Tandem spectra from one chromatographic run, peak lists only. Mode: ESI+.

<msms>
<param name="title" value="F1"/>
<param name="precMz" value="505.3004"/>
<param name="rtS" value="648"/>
<productMz>95.0858 119.0851 161.1319 165.0965 175.1487 176.1531 185.1307 193.1573 203.1436 204.1454 221.1537 222.1577 239.1626 249.1481 250.1526</productMz>
<i>6 4 5 4 23 4 7 11 57 8 100 16 16 59 11</i>
</msms>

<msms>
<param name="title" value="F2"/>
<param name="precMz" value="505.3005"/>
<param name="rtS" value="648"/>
<productMz>95.0853 119.0868 161.1312 165.0916 175.1476 185.1331 193.1593 203.1436 204.1471 221.1540 222.1577 239.1630 249.1481 250.1526</productMz>
<i>5 5 5 3 20 6 7 56 9 100 12 17 56 11</i>
</msms>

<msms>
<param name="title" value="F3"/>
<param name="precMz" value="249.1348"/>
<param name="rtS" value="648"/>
<productMz>67.0545 69.0697 77.0358 79.0541 81.0701 91.0536 93.0694 95.0856 96.0881 105.0697 106.0713 107.0861 109.1033 117.0673 119.0865 121.1024 129.0659 131.0840 133.0997 135.1176 143.0834 145.0999 147.1171 157.0990 159.1185 175.1502 176.1507 185.1286</productMz>
<i>26 12 9 36 68 70 50 71 8 76 7 31 10 12 100 29 12 10 49 8 12 11 26 9 12 26 8 20</i>
</msms>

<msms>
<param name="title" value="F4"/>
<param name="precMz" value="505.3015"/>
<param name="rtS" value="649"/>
<productMz>95.0856 119.0856 147.1168 161.1331 165.0901 175.1477 185.1322 193.1577 203.1435 204.1467 221.1534 222.1575 239.1644 249.1479 250.1525</productMz>
<i>7 3 4 4 4 22 6 11 58 8 100 14 14 54 9</i>
</msms>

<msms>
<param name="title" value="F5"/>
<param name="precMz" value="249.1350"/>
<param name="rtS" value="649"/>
<productMz>67.0544 69.0701 77.0375 79.0537 81.0698 91.0544 93.0694 95.0496 95.0859 105.0699 106.0712 107.0857 109.1014 119.0851 120.0903 121.1009 129.0696 131.0869 133.0652 133.1014 135.1174 143.0859 147.0798 147.1174 161.0963 175.1462 185.1322 203.1408</productMz>
<i>25 17 20 44 51 72 68 7 100 58 8 39 15 94 10 28 11 12 7 46 9 12 9 13 10 17 26 9</i>
</msms>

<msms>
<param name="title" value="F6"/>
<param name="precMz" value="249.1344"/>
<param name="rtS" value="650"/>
<productMz>67.0536 69.0703 77.0386 79.0537 81.0695 91.0540 93.0694 95.0855 97.0638 105.0691 106.0749 107.0853 109.1008 117.0719 119.0857 121.1034 123.0796 131.0868 133.0642 133.1012 134.1045 143.0853 145.1031 147.0806 147.1171 175.1474 185.1343 203.1407</productMz>
<i>42 13 12 42 59 71 53 94 11 82 9 42 16 7 100 34 7 9 8 60 7 11 9 9 21 24 21 8</i>
</msms>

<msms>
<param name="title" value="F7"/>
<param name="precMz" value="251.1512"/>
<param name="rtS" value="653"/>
<productMz>67.0542 69.0698 71.0457 77.0392 79.0531 81.0702 91.0540 93.0702 95.0860 96.0862 105.0705 107.0839 109.1029 110.1055 119.0865 120.0879 121.1006 131.0864 133.1002 135.0785 143.0876 145.1009 147.0788 147.1172 149.0911 157.0992 159.1154 161.0939</productMz>
<i>37 16 12 12 56 58 59 62 86 21 50 48 21 12 100 22 28 22 46 11 12 22 18 19 15 13 11 13</i>
</msms>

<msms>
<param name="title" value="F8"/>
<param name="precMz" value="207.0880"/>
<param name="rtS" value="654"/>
<productMz>81.0686 89.0433 91.0562 103.0570 104.0589 105.0295 105.0662 106.0416 107.0451 115.0587 117.0291 117.0722 121.0638 131.0446 132.0592 133.0654 134.0796 145.0647 148.0940 149.0632 161.0601 162.0650 163.0692 166.9899 175.0740 176.0852 177.0524 177.0961</productMz>
<i>7 6 7 5 7 5 16 7 6 8 7 10 6 8 8 31 6 8 5 17 100 16 7 5 5 66 21 8</i>
</msms>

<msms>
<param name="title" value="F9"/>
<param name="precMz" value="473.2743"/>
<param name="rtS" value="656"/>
<productMz>95.0852 107.0817 133.0965 135.0822 173.1317 191.1440 201.1392 203.1404 203.1833 219.1377 221.1511 221.2209 237.1489 238.1515 261.1107</productMz>
<i>7 7 3 4 4 8 3 13 4 6 11 4 100 16 4</i>
</msms>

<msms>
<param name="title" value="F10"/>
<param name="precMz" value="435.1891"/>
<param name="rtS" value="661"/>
<productMz>124.0674 133.0603 176.0827 181.0821 195.0665 197.0810 207.1015 208.1055 209.1599 235.0935 251.1904 353.2692 356.0897 381.3278 419.1858</productMz>
<i>6 5 30 11 36 8 100 21 5 9 7 6 6 5 5</i>
</msms>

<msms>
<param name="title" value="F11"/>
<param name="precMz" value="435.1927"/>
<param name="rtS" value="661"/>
<productMz>176.0844 176.1537 177.0887 181.0892 195.0650 196.0697 207.1030 208.1064 235.0950 417.2102</productMz>
<i>27 5 12 7 28 5 100 12 10 16</i>
</msms>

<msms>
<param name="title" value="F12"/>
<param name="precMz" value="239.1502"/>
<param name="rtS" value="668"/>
<productMz>67.0560 69.0686 79.0536 81.0698 83.0866 91.0538 93.0700 95.0513 95.0850 105.0718 107.0856 109.0647 109.1020 111.0811 119.0851 121.0991 123.0769 123.1202 125.0967 133.1011 135.1187 136.1170 137.1000 147.1180 163.1110 175.1491 181.0842 193.1629</productMz>
<i>36 24 16 38 11 24 35 9 100 30 25 12 32 12 46 15 9 10 9 36 35 9 15 20 10 36 11 16</i>
</msms>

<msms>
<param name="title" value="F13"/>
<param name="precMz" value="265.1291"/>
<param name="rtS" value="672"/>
<productMz>67.0538 81.0333 81.0716 83.0485 85.0652 91.0529 93.0733 95.0502 95.0838 97.0653 105.0697 106.0853 107.0856 108.0868 109.0938 119.0867 121.1058 123.0811 132.1047 135.0830 135.1169 143.0829 144.0892 145.0660 147.0795 163.0753 164.1279 172.0730</productMz>
<i>5 6 13 100 14 4 8 7 6 11 6 4 17 4 5 12 5 18 4 4 8 6 5 4 5 4 6 4</i>
</msms>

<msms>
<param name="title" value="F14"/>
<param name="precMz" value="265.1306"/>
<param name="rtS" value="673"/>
<productMz>67.0583 79.0540 81.0684 83.0478 84.0547 85.0655 91.0564 93.0695 95.0478 97.0622 97.1209 105.0682 107.0525 107.0852 109.0267 109.0970 117.0702 119.0882 121.0656 121.0915 123.0803 133.0970 137.0950 143.0850 147.0764 155.0902 163.0738 165.0919</productMz>
<i>4 3 9 100 4 14 7 9 5 9 4 5 3 6 5 6 5 5 6 3 13 7 4 5 7 4 3 6</i>
</msms>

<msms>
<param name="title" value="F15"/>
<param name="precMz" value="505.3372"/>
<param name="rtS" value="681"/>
<productMz>81.0728 95.0859 109.1007 119.0874 121.0997 123.1131 133.1027 147.0811 147.1164 148.1205 151.1086 161.0954 165.0917 165.1246 175.1128 179.1074 180.1123 189.1642 190.1668 193.1249 199.1552 207.1342 217.1560 235.1691 236.1726 451.3211 452.3304</productMz>
<i>4 9 10 3 3 3 27 3 7 3 5 8 7 3 3 50 8 24 7 13 4 4 22 100 15 5 4</i>
</msms>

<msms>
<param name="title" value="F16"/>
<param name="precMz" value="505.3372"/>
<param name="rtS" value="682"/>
<productMz>81.0713 95.0865 109.1028 119.0831 133.1019 147.1172 151.1118 161.0957 165.0902 179.1068 180.1075 189.1639 190.1684 193.1209 199.1469 217.1593 218.1568 235.1695 236.1714</productMz>
<i>4 12 14 4 21 7 4 5 6 50 8 28 4 10 5 14 4 100 13</i>
</msms>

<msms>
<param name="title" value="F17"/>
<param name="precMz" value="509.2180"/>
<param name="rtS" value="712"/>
<productMz>167.1050 169.0833 175.1537 177.1286 179.1031 183.1191 195.0618 205.1223 207.0997 221.0770 221.1484 223.0966 224.1133 241.1059 242.1056 251.1272 270.1783 273.1878 291.2318 307.1942 327.2231 374.2930 475.3454</productMz>
<i>5 11 5 8 6 5 17 12 10 10 9 100 10 65 6 13 5 6 5 8 6 6 7</i>
</msms>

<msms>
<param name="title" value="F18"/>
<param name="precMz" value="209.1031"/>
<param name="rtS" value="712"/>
<productMz>65.0346 79.0569 91.0532 93.0321 105.0714 110.0343 119.0510 120.0540 122.0550 123.0749 125.0590 131.0476 132.0525 133.0652 147.0458 151.0738 152.0785 153.0551 154.0529 161.0610 162.0631 163.0780 168.0784 169.0822 174.0780 177.0508 179.0705 194.0897</productMz>
<i>7 5 11 21 9 15 22 5 5 6 34 10 6 5 10 12 6 100 16 11 6 14 47 8 5 7 8 13</i>
</msms>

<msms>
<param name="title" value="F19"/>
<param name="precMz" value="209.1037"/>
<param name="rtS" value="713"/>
<productMz>65.0375 91.0544 93.0335 103.0539 105.0693 110.0348 116.0614 119.0501 125.0602 131.0496 133.0649 134.0725 147.0445 151.0772 153.0547 154.0575 161.0587 162.0636 163.0744 168.0785 169.0856 176.0800 179.0707 194.0908</productMz>
<i>6 8 25 4 5 15 3 14 26 13 9 4 11 10 100 10 6 3 9 53 3 4 15 9</i>
</msms>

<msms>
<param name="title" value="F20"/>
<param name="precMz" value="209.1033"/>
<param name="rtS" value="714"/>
<productMz>65.0387 91.0537 93.0333 103.0543 105.0706 110.0370 116.0627 119.0483 125.0603 131.0491 133.0641 134.0717 147.0442 151.0765 153.0549 154.0589 161.0612 163.0757 168.0782 169.0820 179.0703 194.0923</productMz>
<i>4 8 18 5 3 9 5 15 25 12 9 4 9 12 100 9 4 6 43 4 14 11</i>
</msms>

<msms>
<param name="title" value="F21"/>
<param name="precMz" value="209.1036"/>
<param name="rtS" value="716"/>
<productMz>65.0383 91.0543 93.0333 103.0540 110.0360 119.0493 125.0597 131.0496 133.0647 147.0442 151.0750 153.0548 154.0575 163.0760 168.0782 179.0703 194.0932</productMz>
<i>5 5 19 3 10 10 22 7 5 6 9 100 7 5 43 9 6</i>
</msms>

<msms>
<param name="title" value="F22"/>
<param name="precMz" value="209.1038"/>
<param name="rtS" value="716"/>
<productMz>65.0387 91.0545 93.0333 110.0362 119.0492 125.0600 131.0495 133.0642 147.0450 151.0747 153.0548 154.0581 163.0752 168.0781 169.0816 179.0706 194.0930</productMz>
<i>5 5 20 10 8 20 6 4 5 7 100 7 4 42 4 8 5</i>
</msms>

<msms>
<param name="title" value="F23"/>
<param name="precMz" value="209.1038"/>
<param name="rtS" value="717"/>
<productMz>65.0386 91.0547 93.0335 110.0367 119.0495 125.0599 131.0489 133.0643 147.0444 151.0756 153.0549 154.0587 163.0749 168.0784 169.0817 179.0703 194.0933</productMz>
<i>5 4 19 10 7 22 5 3 5 6 100 7 4 41 3 7 5</i>
</msms>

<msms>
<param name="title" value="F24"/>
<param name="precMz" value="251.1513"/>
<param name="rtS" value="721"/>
<productMz>91.0555 93.0689 95.0872 116.0590 119.0515 121.1013 131.0509 133.0673 134.0705 147.0456 151.0736 162.0663 163.0763 179.0699 194.0951 195.0960</productMz>
<i>4 4 4 3 6 4 6 3 6 6 7 4 13 18 100 13</i>
</msms>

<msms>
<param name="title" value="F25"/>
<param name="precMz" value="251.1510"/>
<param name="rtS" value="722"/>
<productMz>81.0688 91.0556 93.0695 95.0867 107.0885 119.0506 121.1055 131.0470 133.0637 147.0444 149.0966 151.0704 161.0584 162.0660 163.0753 179.0729 194.0930 195.0993</productMz>
<i>3 4 4 5 3 6 4 3 7 8 5 5 3 3 11 13 100 14</i>
</msms>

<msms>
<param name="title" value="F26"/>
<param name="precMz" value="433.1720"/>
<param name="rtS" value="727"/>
<productMz>95.0841 168.0773 181.0907 195.1018 205.0872 209.1187 210.1189 219.1072 223.0909 237.1083 238.1146 251.0918 264.9474 265.1126 283.1756 323.1156 332.1394 368.0215 420.3511</productMz>
<i>6 8 8 5 8 100 11 6 12 21 5 6 4 17 5 5 5 5 5</i>
</msms>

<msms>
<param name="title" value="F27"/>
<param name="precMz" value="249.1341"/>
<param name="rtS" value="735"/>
<productMz>79.0557 81.0680 83.0491 84.0508 85.0669 91.0514 93.0715 105.0637 119.0460 119.0841 121.1010 123.0391 131.0522 147.0529 156.0930 159.0802 161.0579 162.0683 163.0733 179.1097 194.0936 195.1031</productMz>
<i>9 5 100 8 3 6 6 3 6 12 8 5 4 3 4 4 5 4 6 4 36 7</i>
</msms>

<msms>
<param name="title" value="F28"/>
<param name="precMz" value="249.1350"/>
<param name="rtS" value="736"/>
<productMz>69.0674 79.0527 81.0712 83.0487 83.1182 84.0521 91.0534 105.0712 109.0986 117.0665 119.0542 119.0831 121.1013 131.0857 133.0969 147.0759 150.0584 159.0805 163.0771 176.0777 179.0710 194.0958 195.0846</productMz>
<i>3 3 5 100 4 5 12 8 3 5 3 10 5 4 8 5 3 4 4 5 3 19 3</i>
</msms>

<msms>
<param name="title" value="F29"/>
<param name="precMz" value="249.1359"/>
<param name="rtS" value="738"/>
<productMz>79.0547 81.0698 83.0487 91.0572 93.0684 95.0879 105.0699 107.0821 117.0709 119.0605 119.0856 121.1017 131.0853 133.0622 133.1003 143.0856 145.1039 147.0828 149.1087 159.1132 163.0747 177.1622 179.0544 187.1512 194.0973 195.0970 195.1229 197.1264</productMz>
<i>13 8 100 7 12 9 8 11 14 5 17 17 20 12 12 12 12 6 6 7 6 5 8 8 19 5 5 5</i>
</msms>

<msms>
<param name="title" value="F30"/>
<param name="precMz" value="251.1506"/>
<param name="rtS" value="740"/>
<productMz>67.0533 79.0537 81.0699 83.0504 91.0555 93.0699 95.0481 95.0859 105.0695 107.0872 109.0672 109.1031 117.0706 119.0859 121.1025 123.0800 129.0668 131.0861 133.1019 135.0799 145.1020 147.1148 149.0954 157.1089 159.1182 187.1510 194.0951 197.1285</productMz>
<i>31 54 50 28 63 77 20 77 48 40 17 19 39 55 39 22 17 100 43 16 74 22 21 14 22 37 15 16</i>
</msms>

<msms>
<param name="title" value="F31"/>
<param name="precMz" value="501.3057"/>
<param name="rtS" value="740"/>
<productMz>107.0856 121.1000 131.0838 133.0993 137.0929 145.1020 147.1188 157.1002 161.1320 173.0967 173.1318 175.1124 187.1484 188.1542 197.1307 198.1366 203.1387 205.1562 215.1436 216.1465 233.1529 234.1574 251.1654 252.1746</productMz>
<i>3 6 7 3 4 9 3 3 7 4 20 13 36 4 11 4 3 8 53 12 100 16 17 5</i>
</msms>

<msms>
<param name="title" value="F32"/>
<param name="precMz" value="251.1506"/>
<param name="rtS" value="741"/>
<productMz>67.0556 79.0544 81.0705 83.0490 85.0633 91.0543 93.0701 95.0863 97.0648 105.0703 107.0479 107.0854 109.0624 109.1007 117.0693 119.0857 121.1024 130.0790 131.0855 133.1010 143.0856 145.1031 146.1058 149.0951 159.1144 161.1353 173.1301 187.1503</productMz>
<i>30 50 46 19 17 66 82 61 18 75 17 41 16 22 31 55 38 16 100 30 15 63 23 18 30 15 41 18</i>
</msms>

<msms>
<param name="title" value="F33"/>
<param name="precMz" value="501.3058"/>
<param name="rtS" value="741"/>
<productMz>107.0853 119.0860 121.0999 131.0859 145.1007 149.0983 161.1309 173.1324 174.1355 175.1117 176.1136 177.0939 187.1485 188.1517 197.1320 198.1353 205.1586 215.1429 216.1445 233.1544 234.1586 251.1639 252.1646</productMz>
<i>3 5 6 6 8 3 7 19 3 17 4 3 48 5 12 3 10 64 12 100 17 30 6</i>
</msms>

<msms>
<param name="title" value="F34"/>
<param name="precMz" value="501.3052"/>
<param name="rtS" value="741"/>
<productMz>81.0689 105.0713 107.0857 119.0869 121.1011 131.0854 133.1009 145.1007 147.1191 159.1161 161.1327 173.1322 175.1122 187.1477 188.1528 197.1328 205.1581 206.1629 215.1436 216.1469 233.1539 234.1573 251.1625 252.1708</productMz>
<i>3 3 6 4 6 6 4 11 4 4 5 24 18 55 8 15 10 3 72 12 100 16 34 4</i>
</msms>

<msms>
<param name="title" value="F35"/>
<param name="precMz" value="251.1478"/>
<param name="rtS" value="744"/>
<productMz>67.0549 69.0701 79.0531 81.0696 83.0475 85.0642 91.0540 93.0700 95.0860 105.0699 106.0752 107.0851 117.0699 119.0852 121.1003 129.0696 131.0843 133.1024 143.0879 145.0999 149.0936 159.1193 161.1268 169.0995 173.1327 187.1496 194.0914 197.1322</productMz>
<i>35 23 52 37 26 37 52 79 59 80 17 48 33 48 59 26 100 35 15 75 27 26 16 16 32 30 26 21</i>
</msms>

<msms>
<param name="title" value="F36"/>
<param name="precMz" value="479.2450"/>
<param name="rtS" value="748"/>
<productMz>81.0674 95.0823 119.0890 120.0871 121.1174 132.1043 133.1023 135.1144 145.1015 147.1154 159.1337 161.1292 175.1478 176.1488 179.1023 181.0880 192.0802 193.0830 193.1548 194.1619 203.1436 204.1531 207.1092 221.1527 223.0975 224.0986 257.1554 443.3344</productMz>
<i>11 8 10 5 7 5 8 5 7 8 9 6 31 7 5 12 16 6 18 11 64 12 5 15 100 18 4 6</i>
</msms>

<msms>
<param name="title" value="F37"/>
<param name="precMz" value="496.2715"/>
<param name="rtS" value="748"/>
<productMz>119.0795 133.1014 147.1226 151.1122 157.0943 161.1318 173.1281 175.1475 185.1367 191.0587 192.0867 193.0867 193.1579 195.1327 203.1426 204.1461 205.1541 207.0939 218.1628 221.1551 223.0977 224.1055 231.2015 286.1561 289.1467 415.2804 461.2428 479.2273</productMz>
<i>8 7 7 8 5 7 5 20 11 6 9 6 13 5 51 14 8 7 5 26 100 6 7 6 6 6 6 6</i>
</msms>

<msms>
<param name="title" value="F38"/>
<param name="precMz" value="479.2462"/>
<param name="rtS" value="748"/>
<productMz>95.0859 97.0667 97.1026 107.0825 107.1101 109.0996 119.0838 135.1160 147.1157 161.0916 161.1313 175.1463 179.1122 181.1236 185.1351 191.0714 192.0818 193.0832 193.1559 197.0762 203.1485 203.2428 204.1426 207.0990 221.1197 221.1544 223.0954 224.0978</productMz>
<i>13 6 5 5 5 5 11 4 9 5 6 42 5 7 7 8 24 12 13 5 64 5 8 6 5 15 100 17</i>
</msms>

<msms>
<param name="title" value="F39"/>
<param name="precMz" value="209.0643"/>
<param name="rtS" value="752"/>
<productMz>65.0408 79.0497 91.0551 93.0328 103.0528 105.0700 110.0365 119.0481 123.0413 123.0799 125.0601 131.0509 132.0536 133.0670 134.0756 136.0519 147.0452 151.0760 153.0547 154.0592 161.0572 162.0638 163.0753 168.0773 169.0879 177.0911 179.0701 194.0967</productMz>
<i>4 4 11 18 8 9 13 15 5 3 20 4 4 8 4 3 7 11 100 6 10 3 8 39 4 4 13 9</i>
</msms>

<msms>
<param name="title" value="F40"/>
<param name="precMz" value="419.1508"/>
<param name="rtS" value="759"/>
<productMz>135.1133 175.0645 195.0646 207.1009 223.0949 223.1736 246.1004 251.0929 252.0949 321.2293</productMz>
<i>6 5 13 6 46 7 6 100 9 6</i>
</msms>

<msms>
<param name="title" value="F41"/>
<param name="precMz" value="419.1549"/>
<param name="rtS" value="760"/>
<productMz>93.0872 195.0655 197.1340 205.0873 211.1149 223.0979 224.1053 230.1353 251.0911 252.0921</productMz>
<i>6 34 6 18 6 37 7 6 100 43</i>
</msms>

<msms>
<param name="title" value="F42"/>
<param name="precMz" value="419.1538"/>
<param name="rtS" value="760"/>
<productMz>119.0871 195.0648 205.0806 223.0976 233.0799 251.0899 252.0894 252.1351</productMz>
<i>3 11 4 21 3 100 13 4</i>
</msms>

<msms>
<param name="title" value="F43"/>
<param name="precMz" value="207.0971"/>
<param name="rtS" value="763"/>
<productMz>65.0364 85.0345 91.0549 93.0341 103.0536 105.0731 110.0360 115.0535 119.0486 121.0629 125.0611 131.0513 133.0692 147.0460 148.0754 149.0603 151.0754 153.0544 154.0623 161.0632 162.0660 163.0773 168.0800 176.0806 177.0858 178.0830 179.0721 194.0897</productMz>
<i>5 4 11 20 4 6 9 3 14 4 21 9 10 6 5 9 13 100 4 19 5 12 30 23 6 4 13 10</i>
</msms>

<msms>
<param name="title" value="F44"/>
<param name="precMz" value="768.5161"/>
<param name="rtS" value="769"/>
<productMz>319.1718 376.2603 377.2665 377.3697 393.2872 394.2856 394.3648 395.2826 475.2697</productMz>
<i>5 100 16 6 71 30 9 7 5</i>
</msms>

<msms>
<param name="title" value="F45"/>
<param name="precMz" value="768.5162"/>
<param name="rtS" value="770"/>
<productMz>376.2570 377.2604 377.3850 393.1049 393.2847 394.2854 395.2940 728.0407</productMz>
<i>100 39 4 4 94 31 4 4</i>
</msms>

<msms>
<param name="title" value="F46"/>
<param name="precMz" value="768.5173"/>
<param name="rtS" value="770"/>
<productMz>376.2588 377.2631 378.2671 379.2455 393.2850 394.2885 395.2715</productMz>
<i>100 29 4 3 60 19 4</i>
</msms>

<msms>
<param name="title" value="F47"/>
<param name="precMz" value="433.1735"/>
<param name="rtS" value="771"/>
<productMz>96.0631 177.0958 191.1292 195.0656 196.0785 205.0861 221.0960 223.0965 224.1055 255.0781</productMz>
<i>5 5 6 100 8 11 5 12 5 6</i>
</msms>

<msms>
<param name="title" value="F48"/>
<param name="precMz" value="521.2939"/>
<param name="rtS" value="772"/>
<productMz>69.0689 85.0605 95.0843 97.0672 111.0739 133.0963 147.1220 161.1364 175.1075 175.1474 185.1336 189.1241 193.1634 203.1446 204.1472 205.1531 219.1354 221.1526 222.1624 223.0932 225.1238 235.1672 237.1395 239.1576 247.1294 265.1389 267.1535 503.2997</productMz>
<i>7 9 17 9 12 7 9 14 7 51 7 8 31 91 16 7 15 100 10 7 7 8 9 14 12 9 7 7</i>
</msms>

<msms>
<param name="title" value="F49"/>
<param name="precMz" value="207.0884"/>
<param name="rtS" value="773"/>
<productMz>91.0537 93.0318 93.0685 103.0572 105.0668 107.0871 110.0357 115.0515 117.0694 119.0506 121.0615 125.0595 131.0515 132.0545 133.0658 146.0724 147.0377 149.0570 151.0749 153.0551 161.0590 162.0676 163.0738 168.0765 176.0852 177.0511 177.0862 179.0696</productMz>
<i>12 19 7 9 9 9 15 16 10 19 9 16 21 11 34 12 11 15 11 78 100 14 14 22 73 17 13 11</i>
</msms>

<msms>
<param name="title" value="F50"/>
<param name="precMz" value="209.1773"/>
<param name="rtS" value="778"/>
<productMz>65.0379 67.0532 71.0470 79.0520 91.0530 93.0341 103.0533 105.0712 108.0195 109.1003 110.0352 118.0405 119.0489 121.0682 125.0588 131.0479 132.0573 133.0661 134.0326 147.0426 151.0761 153.0555 154.0607 162.0623 162.9570 168.0781 179.0668 194.0950</productMz>
<i>6 7 5 5 7 14 9 8 6 7 13 6 17 10 22 11 9 11 5 6 15 100 9 6 6 34 8 15</i>
</msms>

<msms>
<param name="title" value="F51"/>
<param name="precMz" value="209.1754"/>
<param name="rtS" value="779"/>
<productMz>65.0399 67.0495 91.0537 93.0323 103.0558 105.0677 110.0350 116.0646 119.0511 125.0616 126.0604 131.0465 133.0628 151.0726 152.0985 153.0550 153.1115 154.0504 161.0614 162.0603 163.0673 168.0782 169.0831 177.0490 177.0880 178.0785 179.0742 194.0952</productMz>
<i>7 5 15 23 14 12 8 8 8 20 5 12 14 17 6 100 7 7 6 6 5 52 6 7 9 5 10 8</i>
</msms>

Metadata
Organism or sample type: Eremophila spathulata
MS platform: micrOTOF-Q II
Preparation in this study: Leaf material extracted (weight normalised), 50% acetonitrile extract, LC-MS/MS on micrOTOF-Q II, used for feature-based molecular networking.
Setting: eremean
Material: leaf extract
Phylogenetic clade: h11
Title: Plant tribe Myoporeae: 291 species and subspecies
